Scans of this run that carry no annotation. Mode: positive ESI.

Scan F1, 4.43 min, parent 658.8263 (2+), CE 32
106.0501:40 129.1022:163 145.0595:52 145.0977:49 157.0977:72 167.0826:41 185.0927:122 186.0878:41 193.0810:62 197.1026:165 214.1288:107 224.1026:44 240.1352:75 329.1430:49 332.1477:96 416.1764:54 434.1878:329 529.3015:41 547.2748:49 585.2944:94 606.3053:76 640.8027:49 649.8087:131 650.3134:80 658.8204:999 770.3772:47 883.4636:201 884.4623:63

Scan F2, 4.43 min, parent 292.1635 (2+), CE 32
70.0288:566 74.0236:168 74.0602:171 84.0442:235 84.0809:348 86.0965:398 110.0714:999 129.1025:219 130.0869:181 142.0498:159 147.1124:219 156.0770:287 157.1341:132 159.0766:906 166.0610:143 187.0712:173 234.1239:157 234.6499:467 251.1506:503 266.1611:244 283.1590:221 283.6506:329 284.1707:350 292.1639:989 323.1879:142 387.7086:224 397.2556:355 468.2895:226

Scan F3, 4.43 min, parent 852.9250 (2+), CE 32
129.0666:63 129.1012:30 147.0766:26 212.1021:22 225.0980:36 240.0959:87 249.0968:17 284.1355:36 338.0999:22 354.1414:17 355.1237:95 373.1362:32 440.2210:19 497.2592:36 625.3621:23 666.8598:32 753.4203:30 779.8779:27 835.4230:17 843.9155:122 844.4131:102 844.9198:58 852.9188:999 882.4497:35 1019.5221:38 1106.5529:67 1107.5090:27 1219.6232:25

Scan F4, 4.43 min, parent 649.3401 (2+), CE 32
105.0660:107 129.1022:69 130.0499:30 147.0766:32 181.0609:33 199.0713:20 216.0978:88 234.1079:20 256.0905:23 491.2975:17 508.3219:21 509.3094:13 512.2424:25 532.7917:14 541.7958:22 576.3033:13 611.3137:31 619.3892:26 640.3347:28 640.8310:40 649.3401:999 724.4019:45 852.4913:35 853.4937:14 981.5398:23 1064.5801:17 1082.5780:55 1083.5759:22

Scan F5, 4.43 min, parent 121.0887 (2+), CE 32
58.9428:16 78.9972:73 79.0544:22 84.9598:442 88.9524:108 91.0543:37 91.9403:15 92.9485:15 93.0127:68 93.0570:120 93.0699:108 94.0652:264 96.0446:16 97.0079:150 102.9704:42 103.0546:50 104.0573:30 104.9485:103 105.0702:21 106.9634:81 107.0730:251 108.0760:16 111.0233:323 121.0882:999 134.0972:87 139.0623:19 148.1123:129 149.1160:17

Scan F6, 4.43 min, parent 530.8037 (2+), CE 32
84.0446:45 84.0809:294 86.0965:65 110.0718:59 129.1024:999 130.0500:66 140.0708:45 147.0766:99 186.1241:190 203.1028:118 231.0974:62 234.1082:91 240.1357:58 257.1607:64 359.1920:42 415.7610:122 416.2639:41 419.2259:85 454.2655:43 466.2471:71 472.2727:122 481.2521:275 481.7539:48 490.2624:142 530.8049:706 571.3461:51 589.3314:135 702.4139:78

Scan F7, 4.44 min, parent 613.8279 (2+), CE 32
129.1025:262 129.6549:17 150.3787:15 185.0918:23 197.1055:29 214.1263:21 222.1238:39 235.0935:34 240.1339:26 297.7285:18 302.7969:18 332.1452:37 494.2525:21 496.7951:26 505.7950:44 506.2921:47 506.8010:85 604.8088:26 605.3303:26 613.8285:999 658.3454:76 786.4409:27 867.5089:22 895.5062:21 914.7739:20 987.5266:26

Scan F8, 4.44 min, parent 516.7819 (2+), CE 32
72.0813:27 84.0443:18 84.0806:27 101.0704:13 102.0550:16 116.0707:38 124.0393:13 129.1024:65 129.1846:9 141.0655:24 159.0762:41 187.0723:23 222.1208:9 240.1365:14 256.1295:9 355.1617:10 402.7092:19 459.7516:9 468.2548:46 468.7640:15 507.7798:10 508.2762:19 516.7822:999 621.2939:13 672.8232:11 681.8300:43 682.3315:21 1010.5560:22

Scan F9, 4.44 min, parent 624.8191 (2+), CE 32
101.0711:73 102.0553:25 110.0718:153 126.0553:26 129.1019:154 138.0551:45 141.0670:24 159.0764:30 187.0730:26 187.1436:29 201.1227:25 216.0974:45 222.1208:26 226.1203:38 234.1092:28 240.1365:24 244.1295:27 516.7749:49 517.2825:75 517.7840:128 560.2926:74 560.7945:36 615.7880:46 616.2946:37 624.8169:999 739.3485:29 754.3511:37 778.8550:29

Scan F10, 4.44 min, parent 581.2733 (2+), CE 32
84.0446:733 84.0809:512 86.0963:591 101.0709:368 102.0546:350 110.0714:979 111.0749:115 129.1029:767 130.0500:703 141.0666:260 147.0767:999 147.1132:143 156.0776:281 159.0755:345 161.0934:183 187.0723:253 189.0854:113 201.1224:484 203.1035:167 215.1381:130 217.0812:111 234.1079:504 240.1351:147 468.7546:165 574.6306:171 607.3074:126 704.3627:131 928.4196:166

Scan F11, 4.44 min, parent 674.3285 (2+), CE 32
101.0711:59 129.1024:123 181.0610:31 187.1084:22 216.0985:24 226.1183:31 239.1504:36 240.1347:38 284.0872:32 302.0937:23 337.1516:37 355.1617:107 373.1747:32 390.2101:23 465.7401:24 477.2415:70 489.2782:24 552.2932:163 552.7941:65 576.3108:106 609.8046:44 665.3235:309 665.8246:177 674.3287:999 691.3378:120 692.3389:25 819.4338:88 947.4935:58

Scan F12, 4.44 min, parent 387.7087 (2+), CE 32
70.0652:96 84.0445:162 86.0966:86 90.0553:74 102.0551:89 112.0872:47 115.0867:75 175.1207:47 195.0775:22 202.1246:49 241.0819:29 258.6658:89 271.1743:28 288.2038:61 313.1630:70 313.6579:28 321.6827:23 322.1621:124 322.6587:52 323.1877:63 331.1673:270 331.6682:72 349.1755:23 369.6977:38 378.7037:258 379.2014:121 387.7091:999 428.2629:22

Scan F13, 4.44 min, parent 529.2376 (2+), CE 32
84.0448:20 86.0967:20 102.0552:30 112.0872:33 115.0868:25 166.1136:29 171.0763:28 175.1188:34 200.1020:20 222.6563:45 287.1778:34 408.7016:112 409.2050:42 414.7014:49 415.1975:23 423.7068:119 424.2076:55 456.7313:24 465.2441:275 465.7443:104 471.2443:99 471.7435:54 480.2495:999 480.7507:420 529.2392:103

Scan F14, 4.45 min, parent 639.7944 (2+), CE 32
101.0710:139 105.0660:391 106.0500:68 129.1023:999 130.0498:177 130.1059:148 147.0765:179 181.0609:164 186.1243:211 193.0824:144 199.0711:154 216.0977:415 217.0911:92 234.1083:230 240.1369:106 257.1609:76 299.1345:68 337.1499:63 355.1616:178 383.1509:75 419.2229:86 490.2636:99 491.2682:62 565.8148:74 589.3304:57 629.8484:107 630.3476:104 787.4454:55

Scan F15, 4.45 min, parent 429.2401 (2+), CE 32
60.0447:270 70.0655:572 72.0810:999 84.0444:245 84.0812:435 86.0968:381 101.0712:151 102.0544:127 105.0657:185 110.0710:259 112.0869:110 120.2206:73 129.1021:938 130.1048:78 159.0784:97 185.1641:104 199.0735:78 215.8346:116 216.0985:221 240.1365:83 302.8120:84 411.1143:201 413.8871:99 415.2431:121 758.3853:90

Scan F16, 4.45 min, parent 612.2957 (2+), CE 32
116.0708:46 129.1024:234 222.1237:27 240.1363:32 386.2250:21 434.2596:32 442.2779:55 448.2592:26 457.2673:25 505.7916:999 506.2915:424 570.3665:22 771.4495:33

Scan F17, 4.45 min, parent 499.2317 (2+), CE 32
70.0654:999 72.0809:834 84.0445:285 84.0808:268 86.0965:968 101.0707:221 105.0667:102 110.0715:625 128.1080:130 129.1026:415 130.0502:114 147.0777:127 157.0984:127 166.0550:161 173.1275:249 183.1141:154 187.1436:259 195.0872:139 201.1242:225 296.1992:106 499.2310:726 539.5866:101 555.2462:122 560.9241:802 561.2502:708 561.5816:224 643.2882:107 840.8495:106

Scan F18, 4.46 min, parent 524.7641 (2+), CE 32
84.0443:32 84.0808:52 86.0964:44 110.0714:77 112.0863:31 129.1024:60 326.1428:34 355.1450:18 374.6725:39 387.1757:22 387.6898:29 409.1585:19 412.1629:25 443.2263:23 452.7221:19 458.2308:25 458.7225:19 466.1765:19 467.2328:35 467.7314:21 500.7609:26 501.2449:39 507.2492:23 509.7603:114 510.2570:47 515.7611:103 516.2566:79 524.7651:999

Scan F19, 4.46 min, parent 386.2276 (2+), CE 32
60.0446:133 70.0653:249 84.0441:91 84.0808:461 86.0962:99 87.0553:129 112.0866:89 115.0497:97 116.0708:407 129.1022:856 157.1077:77 162.0771:97 197.1031:188 214.1299:105 216.1335:75 225.1718:83 226.1716:141 252.0727:719 253.0751:507 254.0772:999 272.1559:87 285.6909:84 329.2046:175 357.7139:85 377.2222:129 442.2787:538 443.2752:107 570.3646:77

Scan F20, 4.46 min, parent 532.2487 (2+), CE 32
84.0445:180 84.0810:534 86.0965:268 110.0714:476 112.0873:142 116.0707:153 129.1023:568 156.0769:92 197.1033:121 201.1218:137 240.1364:108 294.0560:83 312.0666:103 398.1822:104 404.1840:124 442.2784:198 466.2126:99 475.2271:93 508.7357:220 509.2406:98 514.7393:241 515.2428:140 517.7449:247 518.2419:126 522.2366:128 523.2504:121 523.7459:999 524.2471:453

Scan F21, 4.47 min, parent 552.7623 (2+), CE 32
84.0445:481 84.0809:204 101.0711:230 102.0551:208 129.1023:388 130.0500:645 147.0765:999 181.0612:123 199.0725:144 216.0980:89 217.0817:244 226.1189:89 227.0658:97 234.1087:658 239.1508:112 240.1340:131 284.0874:110 337.1522:218 355.1612:577 383.1558:207 400.1828:79 511.2162:92 576.3003:170 704.3598:167 754.3405:140 853.4031:194 871.3996:73 940.4585:67

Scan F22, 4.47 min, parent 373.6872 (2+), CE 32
55.0547:80 70.0650:53 72.0808:999 73.0838:21 84.0442:27 84.0805:30 86.0962:28 112.0867:38 115.0866:35 129.1021:28 142.0846:23 148.0606:23 169.0977:74 187.1080:208 215.1043:121 239.1502:50 241.1304:44 259.0907:35 287.1349:24 371.2066:26 373.6846:35 403.2318:22 416.1769:35 433.2019:42 532.2746:235 533.2747:47 647.2999:185 648.2971:43

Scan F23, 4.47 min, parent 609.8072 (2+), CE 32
86.0968:28 101.0710:100 110.0714:183 129.1024:160 147.0759:34 225.0972:30 226.1194:40 239.1540:39 240.1360:47 244.1314:38 272.1254:41 355.1666:42 465.2436:34 465.7380:38 477.2449:50 510.2609:47 552.2972:58 552.7891:29 576.3087:83 600.8065:36 601.3031:91 601.7947:51 609.8090:999 691.3352:123 819.4335:82 820.4277:28 882.4515:30 947.4976:34

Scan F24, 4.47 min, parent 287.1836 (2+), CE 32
55.0545:82 70.0651:329 72.0809:999 84.0440:61 84.0807:318 129.1022:351 130.0645:40 130.0856:251 130.1051:43 138.0926:35 144.0810:36 147.1131:380 148.1153:47 171.1499:91 183.1130:289 183.1497:67 184.1138:31 201.1207:57 246.1819:199 254.1745:49 294.1826:36 302.7766:43 310.1750:39 345.2497:103 371.7544:46 380.7599:188 381.2555:131 550.3726:31

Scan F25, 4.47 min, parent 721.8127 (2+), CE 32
101.0697:165 110.0715:403 112.0866:101 129.1009:211 193.0810:87 199.0699:83 216.0954:102 355.1588:124 502.2601:91 517.7580:167 547.2826:136 548.1982:115 571.2564:248 575.2825:92 576.2818:107 593.2950:127 620.2679:109 628.7665:239 660.2729:121 669.2726:161 674.2918:89 697.7889:109 703.3222:118 703.7830:89 704.2870:248 712.3008:188 712.8085:999 713.2957:530

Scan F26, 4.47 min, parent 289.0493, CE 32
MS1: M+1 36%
56.9650:48 84.9600:32 174.0224:119 192.0327:32 202.0181:23 215.0497:98 243.0410:181 244.0278:21 261.0547:999 275.0686:23 279.0650:203 289.0475:23

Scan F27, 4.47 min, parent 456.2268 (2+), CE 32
84.0444:478 84.0812:522 86.0970:336 101.0712:398 106.0498:591 110.0709:182 129.1023:999 136.0757:948 187.0713:201 198.1240:159 201.1248:115 216.0983:283 217.0804:377 223.1064:398 226.1174:325 234.1087:181 244.1285:349 251.1036:104 261.0568:99 297.1573:137 315.1660:196 379.1606:115 447.2339:102 447.7121:161 456.2264:438 597.2862:150 678.3439:134 840.4013:145

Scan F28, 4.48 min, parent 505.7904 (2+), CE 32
70.0652:34 84.0809:130 112.0867:14 116.0710:74 129.1023:297 130.1076:14 141.1024:15 168.1144:15 197.1045:24 198.1237:13 214.1244:18 222.1241:29 240.1344:34 354.1762:15 386.2205:42 391.7187:24 434.2578:36 442.2808:78 443.2758:15 448.2579:31 448.7582:15 457.2652:20 496.7854:27 497.2878:18 505.7910:999 570.3775:35 657.3946:21 771.4470:44

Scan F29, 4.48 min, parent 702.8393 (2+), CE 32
101.0706:42 110.0715:87 129.1026:95 141.0656:36 145.0610:24 159.0765:41 187.0710:28 216.0974:19 226.1213:28 239.1500:22 240.1291:22 355.1664:38 390.2162:22 477.2409:49 552.2933:125 552.7966:53 576.3152:91 577.3205:18 601.3055:24 609.8115:90 610.3040:32 691.3426:67 693.8336:21 694.3527:19 702.8423:999 819.4329:68 947.4855:52 965.4913:24

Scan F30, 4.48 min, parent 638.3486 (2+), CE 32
105.0653:116 110.0713:67 129.1024:366 130.0496:58 147.0764:78 181.0603:44 186.1251:77 199.0718:54 216.0982:150 217.0867:32 234.1088:85 240.1374:33 257.1617:29 317.1482:33 344.1961:24 419.2263:47 490.2643:49 574.2844:22 629.3421:58 629.8244:35 638.3478:999 687.3643:35 702.4114:29 786.4347:34 830.5364:23 1023.4062:23 1042.6045:27 1060.5399:24

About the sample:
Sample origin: Homo sapiens
Mass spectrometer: Thermo Q Exactive HF-X Orbitrap
Material: seminal plasma
Clinical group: low semen quality
Birth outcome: Live birth
This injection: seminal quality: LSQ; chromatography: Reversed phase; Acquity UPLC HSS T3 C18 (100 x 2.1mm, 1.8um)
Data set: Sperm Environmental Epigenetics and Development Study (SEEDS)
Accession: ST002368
